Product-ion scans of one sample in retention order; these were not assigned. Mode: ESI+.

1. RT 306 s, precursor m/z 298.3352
298.336|100, 186.202|35, 254.269|12, 84.932|11, 158.904|11, 204.915|7, 134.083|6, 189.109|6, 149.071|6, 170.907|6, 143.062|5, 169.081|5, 134.901|5, 187.200|5, 161.074|4, 97.036|4, 162.898|4, 95.020|4

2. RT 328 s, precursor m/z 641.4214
641.420|100, 549.354|81, 165.069|52, 221.137|51, 550.358|49, 203.124|39, 157.080|37, 121.075|31, 215.126|29, 209.115|24, 145.078|24, 171.095|24, 223.132|23, 143.063|23, 199.128|22, 183.098|22, 149.073|20, 133.077|19, 163.090|18, 263.165|17, 151.053|17, 159.097|17, 207.120|17, 169.080|17, 173.113|16, 251.163|15, 286.181|15, 137.072|15, 197.113|15, 119.060|14, 123.055|14, 247.135|13, 125.070|13, 175.092|13, 107.058|13, 364.229|13

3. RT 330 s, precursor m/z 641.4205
641.420|100, 549.356|98, 221.136|62, 165.069|49, 550.359|43, 203.125|42, 215.126|39, 171.096|38, 149.074|32, 157.078|31, 159.095|27, 145.077|24, 121.076|24, 119.059|23, 209.116|22, 223.132|21, 169.081|21, 197.113|20, 143.062|20, 195.099|20, 151.053|19, 133.077|19, 163.090|19, 173.111|18, 189.107|17, 199.129|17, 107.059|16, 247.134|16, 235.132|16, 183.099|16, 207.118|16, 251.163|15, 286.180|13, 147.056|13, 144.068|13, 281.177|13

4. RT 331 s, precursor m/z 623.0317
623.032|100, 540.004|81, 477.985|30, 558.016|28, 475.989|19, 393.964|16, 455.983|16, 413.969|13, 415.967|11, 541.007|11, 331.945|8, 351.951|7, 289.930|5, 291.926|5, 457.979|4, 373.958|4, 353.947|4, 395.959|4, 269.923|4, 290.917|4

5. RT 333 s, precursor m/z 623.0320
623.032|100, 540.004|88, 477.985|35, 558.016|28, 475.990|20, 455.982|18, 393.963|18, 413.971|14, 415.966|12, 331.944|11, 541.007|9, 351.951|8, 289.931|6, 353.946|5, 457.981|5, 352.936|4, 311.938|4

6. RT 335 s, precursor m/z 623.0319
623.032|100, 540.004|81, 477.986|29, 558.014|25, 393.964|18, 475.990|17, 455.983|14, 413.970|11, 331.945|10, 415.967|9, 541.008|9, 351.950|7, 457.978|6, 291.926|5, 269.923|4, 290.915|4, 289.932|4, 353.947|4, 395.962|4, 373.956|4

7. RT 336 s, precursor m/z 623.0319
623.031|100, 540.003|84, 477.986|28, 558.014|26, 393.964|18, 455.982|17, 475.989|16, 413.971|11, 415.967|10, 541.007|9, 331.943|8, 351.950|7, 457.978|5, 289.931|5, 353.947|4

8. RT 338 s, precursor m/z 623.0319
623.032|100, 540.004|78, 477.984|30, 558.014|24, 393.962|17, 475.988|17, 455.983|14, 413.967|10, 415.966|10, 541.007|9, 331.943|8, 351.951|7, 457.977|5, 289.929|5, 290.915|4, 269.923|4, 291.928|4, 478.981|3

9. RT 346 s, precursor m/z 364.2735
364.273|100, 224.924|11, 346.260|8, 119.060|8, 156.070|5

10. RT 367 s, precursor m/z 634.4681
395.360|100, 396.365|28, 413.372|19, 159.096|13, 145.079|10, 397.369|7, 147.093|7, 472.407|6, 201.147|5, 133.076|5, 199.130|4, 414.377|4, 213.146|4, 241.178|4, 255.200|4, 177.108|3, 454.400|3, 161.109|3, 173.115|3, 215.161|3, 276.264|3, 634.471|3, 353.310|2, 81.039|2, 187.129|2, 227.162|2, 289.276|2, 135.092|2, 247.230|2, 139.126|2, 165.105|2, 125.110|2, 163.127|2, 175.128|2, 275.260|2, 165.144|2

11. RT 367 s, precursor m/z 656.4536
656.451|100, 159.057|4, 203.126|4, 343.254|4

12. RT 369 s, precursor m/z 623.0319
623.032|100, 540.004|89, 477.986|33, 558.015|30, 475.989|22, 393.962|21, 455.983|19, 413.971|13, 415.966|11, 541.007|11, 331.944|10, 351.951|6, 289.932|6, 457.979|4, 353.946|4, 395.961|4, 333.940|4, 478.983|4

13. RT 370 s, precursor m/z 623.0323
623.031|100, 540.003|88, 477.985|33, 558.016|28, 475.989|20, 393.963|19, 455.983|15, 413.970|13, 415.966|11, 541.005|10, 331.943|10, 351.951|8, 289.931|5, 457.979|5, 290.913|4, 291.926|4, 559.019|4

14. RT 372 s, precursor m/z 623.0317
623.032|100, 540.005|85, 477.986|33, 558.014|28, 393.964|21, 475.988|20, 455.982|17, 413.971|12, 415.966|11, 331.943|11, 541.006|9, 351.951|8, 457.979|6, 289.930|6, 373.957|5, 478.981|5, 290.916|4, 269.924|4

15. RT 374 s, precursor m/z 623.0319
623.032|100, 540.004|76, 477.985|29, 558.015|27, 475.990|20, 393.963|18, 455.983|16, 413.972|12, 415.964|11, 331.943|11, 541.007|10, 351.952|8, 457.979|5, 289.931|5, 291.926|4, 311.936|4, 329.948|4, 373.956|4, 352.936|4, 269.924|4

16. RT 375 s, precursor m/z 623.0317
623.031|100, 540.004|89, 477.985|34, 558.015|29, 475.989|20, 393.964|18, 455.983|15, 415.967|13, 413.969|11, 541.006|10, 331.944|9, 351.949|8, 395.961|5, 457.978|5, 289.931|5, 353.947|5, 329.949|4, 373.956|4, 290.912|4, 125.966|4, 478.979|4

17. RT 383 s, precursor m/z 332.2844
191.160|100, 149.110|73, 109.075|63, 163.127|53, 135.093|53, 332.285|47, 121.076|40, 95.057|37, 107.059|37, 140.083|36, 123.089|35, 137.108|25, 177.144|23, 81.040|23, 203.164|21, 133.077|21, 184.151|21, 273.246|21, 98.068|20, 119.060|18, 189.146|15, 93.041|15, 217.179|15, 150.113|14, 128.084|14, 161.110|13, 175.129|11, 205.181|11, 165.140|9, 135.056|9, 276.224|9, 164.131|8, 134.078|8, 147.056|8, 110.075|7, 247.226|7

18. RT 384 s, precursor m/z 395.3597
145.078|100, 159.095|92, 395.361|80, 147.093|52, 133.077|43, 131.062|31, 213.146|26, 109.073|24, 157.080|24, 173.112|23, 199.129|23, 105.042|21, 95.058|19, 123.092|19, 185.114|18, 255.196|18, 161.110|17, 119.059|15, 107.059|14, 121.076|14, 143.062|14, 149.108|14, 171.095|14, 241.179|12, 135.094|12, 175.128|11, 227.165|11, 187.130|11, 117.044|10, 137.110|10, 81.039|10, 163.127|10, 201.147|9, 160.098|9, 93.041|8, 275.258|8

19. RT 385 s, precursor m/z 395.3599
145.078|100, 159.095|93, 395.360|72, 147.094|54, 133.077|47, 131.061|30, 173.112|30, 105.042|28, 95.057|25, 157.079|24, 109.074|21, 81.040|21, 199.129|20, 161.111|19, 107.058|18, 213.145|17, 117.044|17, 119.059|17, 185.113|15, 135.092|15, 121.075|13, 255.195|12, 160.099|12, 187.129|12, 123.092|12, 149.110|11, 241.180|11, 146.082|11, 143.062|10, 93.041|10, 91.025|10, 171.096|9, 227.164|9, 201.145|8, 137.109|7, 163.126|7

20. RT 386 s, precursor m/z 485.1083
485.109|100, 225.047|3, 301.049|2, 227.022|2, 173.110|2, 175.128|2, 299.073|2, 399.315|2, 465.326|2, 483.356|2, 95.058|2

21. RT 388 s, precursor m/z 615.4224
615.422|100, 530.358|21, 571.347|10, 221.139|9, 555.370|7, 107.057|7, 594.167|7, 612.179|6, 145.077|5, 109.076|5, 427.305|4, 532.368|4, 133.078|4, 311.240|4, 571.254|4, 395.355|4, 159.093|4, 158.974|4, 553.337|3, 613.408|3, 135.091|3, 596.187|3, 223.143|3, 241.109|3, 203.125|3, 302.812|3, 217.101|3, 595.162|3, 613.370|3, 259.095|3, 274.175|3, 483.342|3, 613.273|3

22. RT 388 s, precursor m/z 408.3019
408.302|100, 326.295|11, 348.280|10, 253.180|5, 327.296|4, 159.094|3, 81.037|3, 186.123|3, 199.130|2, 185.118|2, 133.076|2, 349.273|2, 159.054|2, 147.097|2, 406.330|2, 157.077|2, 221.074|2, 254.976|2, 308.275|2, 191.084|2, 241.179|2, 163.091|1, 350.286|1, 105.042|1, 171.096|1, 148.100|1

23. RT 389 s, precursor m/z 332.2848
121.076|100, 149.110|47, 93.041|34, 109.075|31, 95.056|29, 135.091|24, 163.127|21, 147.093|18, 119.060|17, 107.058|16, 161.111|16, 203.161|16, 273.245|14, 217.177|14, 122.079|13, 175.127|13, 105.043|13, 81.039|12, 191.159|12, 123.091|12, 177.141|11, 79.024|9, 158.973|7, 133.078|6, 159.094|5, 83.056|5, 137.110|5, 205.177|5, 116.958|4, 60.012|4, 120.064|4, 69.038|4, 162.118|4, 149.072|4, 189.142|3, 293.170|3

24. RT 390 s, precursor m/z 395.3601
159.095|100, 145.078|84, 395.360|79, 133.077|51, 147.093|44, 131.061|30, 157.080|29, 161.112|27, 173.112|23, 95.057|20, 135.093|20, 121.074|19, 105.043|18, 109.075|18, 199.130|18, 81.039|17, 213.148|17, 107.057|16, 187.130|15, 185.113|14, 119.059|13, 146.080|13, 160.098|12, 311.177|12, 143.061|12, 255.196|11, 149.109|11, 241.180|11, 293.167|10, 93.042|10, 123.092|10, 91.026|9, 201.145|8, 97.073|8, 117.045|8, 247.227|8

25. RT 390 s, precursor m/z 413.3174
413.317|100, 159.095|2, 395.360|2, 311.180|2, 157.080|1, 329.192|1, 161.111|1, 331.202|1, 213.145|1, 107.059|1, 145.077|1, 147.095|1, 313.200|1, 175.129|1, 173.075|1, 173.111|1, 133.076|1, 105.043|1, 411.356|1, 269.175|1, 119.061|1, 201.145|1, 149.111|1, 185.113|1

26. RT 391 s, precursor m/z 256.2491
256.249|100, 107.058|31, 149.111|24, 121.076|23, 93.042|23, 81.040|14, 95.057|13, 135.093|12, 97.036|11, 177.145|10, 83.055|10, 125.070|9, 102.064|9, 163.127|8, 69.037|8, 97.072|7, 153.103|7, 111.055|6, 88.047|6, 219.191|6, 159.095|6, 83.020|5, 109.076|4, 79.023|4, 157.083|4, 74.028|4, 139.086|4, 98.075|4, 167.123|4, 73.033|3, 84.060|3, 86.030|3, 71.053|3, 130.099|3, 197.094|3, 201.143|3

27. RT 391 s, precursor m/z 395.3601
145.078|100, 159.095|93, 395.360|77, 147.094|53, 133.077|50, 131.061|30, 173.112|30, 161.111|26, 157.079|26, 105.042|24, 199.130|23, 95.057|23, 81.039|21, 213.146|19, 109.074|19, 117.044|18, 107.058|18, 119.060|17, 185.113|14, 91.025|12, 255.197|12, 135.092|12, 121.075|12, 123.092|12, 160.099|12, 143.062|11, 146.082|11, 93.041|10, 241.180|10, 149.110|9, 187.130|8, 171.096|8, 201.145|8, 137.108|7, 111.090|7, 227.163|7

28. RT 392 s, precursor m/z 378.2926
311.178|100, 109.074|88, 95.056|62, 329.189|62, 107.059|40, 173.112|40, 137.109|35, 81.039|33, 293.167|33, 121.075|33, 149.110|31, 123.091|29, 147.095|24, 159.094|23, 145.078|23, 135.093|22, 133.076|20, 247.191|18, 93.040|18, 123.055|16, 105.042|16, 137.072|15, 312.179|15, 86.067|14, 109.038|14, 119.060|14, 187.128|14, 229.178|14, 161.111|12, 158.976|12, 163.127|12, 339.183|10, 131.060|9, 176.986|9, 330.190|9, 67.022|9

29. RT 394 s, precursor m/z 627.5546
624.034|100, 624.252|61, 537.245|59, 144.041|44, 325.261|37, 492.207|31, 625.266|31, 538.246|29, 369.291|28, 322.228|21, 310.225|19, 126.030|17, 625.473|15, 625.341|13, 625.039|13, 491.202|12, 370.247|12, 371.200|12, 542.010|11, 311.178|11, 344.231|11, 565.235|10, 536.240|9, 292.219|9, 493.206|9, 370.285|8, 478.223|8, 226.201|8, 607.161|7, 564.228|7, 467.362|7, 166.073|7, 95.057|7, 340.188|7, 133.059|6, 551.220|6

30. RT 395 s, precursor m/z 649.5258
433.434|100, 415.424|46, 434.438|33, 109.074|18, 416.427|17, 95.057|16, 97.073|15, 123.092|13, 111.090|13, 451.446|12, 137.109|11, 81.039|8, 83.055|8, 125.107|7, 151.126|6, 135.093|6, 487.468|5, 435.441|5, 647.470|5, 121.075|4, 469.455|4, 452.451|4, 139.124|4, 165.143|3, 149.110|3, 373.375|3, 391.387|3, 407.418|3, 69.038|3, 359.358|2, 389.407|2, 153.142|2, 409.396|2, 417.431|2, 345.343|2, 331.325|2

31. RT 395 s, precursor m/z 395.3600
145.078|100, 173.076|100, 159.095|97, 191.087|91, 395.360|61, 147.094|49, 133.077|48, 173.112|29, 95.057|29, 107.058|27, 157.080|26, 109.073|24, 105.043|24, 161.111|24, 81.039|23, 131.061|23, 175.092|22, 119.060|21, 199.130|19, 185.112|17, 379.292|17, 135.093|17, 91.025|16, 117.044|16, 123.092|14, 213.146|14, 149.110|13, 143.062|13, 121.076|12, 255.196|12, 160.099|12, 187.127|11, 93.040|10, 275.262|9, 137.108|9, 146.082|9

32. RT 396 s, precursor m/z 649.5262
433.435|100, 415.424|48, 647.471|36, 434.439|34, 109.074|22, 97.073|18, 95.057|18, 123.091|17, 111.090|14, 416.427|14, 137.109|11, 81.039|10, 451.445|9, 83.055|8, 125.107|7, 135.093|7, 151.126|6, 435.441|5, 121.075|5, 165.143|4, 373.375|4, 487.468|4, 391.387|4, 139.125|3, 359.360|3, 345.342|3, 469.458|3, 149.109|3, 452.448|3, 417.428|3, 407.416|2, 389.405|2, 163.127|2, 179.160|2, 317.308|2, 409.398|2

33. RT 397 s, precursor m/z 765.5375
765.537|100

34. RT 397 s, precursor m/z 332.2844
121.076|100, 149.110|58, 161.111|42, 109.074|38, 107.058|38, 81.039|36, 95.057|35, 93.041|31, 147.094|30, 119.059|27, 135.093|25, 105.042|24, 163.126|20, 189.145|20, 123.091|18, 273.244|17, 133.077|16, 203.161|15, 175.128|13, 122.079|11, 217.178|10, 83.055|9, 137.108|9, 150.113|7, 191.160|7, 91.025|6, 177.145|6, 69.038|6, 79.024|5, 85.071|5, 110.079|5, 313.265|4, 162.115|4, 71.053|4, 97.074|4, 330.243|4

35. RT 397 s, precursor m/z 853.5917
853.591|100, 408.301|1, 395.267|1, 611.452|1, 721.507|1, 331.203|1, 850.532|1, 239.224|1, 485.353|1, 483.344|1, 313.261|1, 353.253|1, 359.238|1, 524.341|1, 344.230|1, 409.308|1, 527.335|1, 350.751|1, 521.371|1, 184.055|1, 465.323|1, 765.532|1, 350.252|1, 479.254|1, 519.364|1, 466.327|1, 851.550|1, 390.295|1, 520.358|1, 484.348|1, 522.343|1, 391.753|1, 525.342|1, 413.321|1

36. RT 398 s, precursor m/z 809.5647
809.565|100

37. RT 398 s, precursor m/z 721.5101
721.510|100, 721.868|1

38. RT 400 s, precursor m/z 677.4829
677.484|100, 394.286|1

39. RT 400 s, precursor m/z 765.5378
765.537|100, 394.286|1

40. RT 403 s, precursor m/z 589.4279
589.429|100, 589.751|2, 589.839|1

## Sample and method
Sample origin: Cyanobacteria
Acquired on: maXis
Study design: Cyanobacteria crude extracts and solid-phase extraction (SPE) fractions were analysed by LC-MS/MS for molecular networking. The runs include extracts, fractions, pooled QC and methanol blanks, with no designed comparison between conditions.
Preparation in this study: Extracts and SPE fractions; UltiMate 3000 UPLC, Kinetex 1.7 um C18 column (50x2.1 mm), maXis Impact HD Q-TOF with ESI, Bruker.
This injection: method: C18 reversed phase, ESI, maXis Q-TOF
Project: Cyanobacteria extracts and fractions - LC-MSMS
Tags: Cyanobacteria
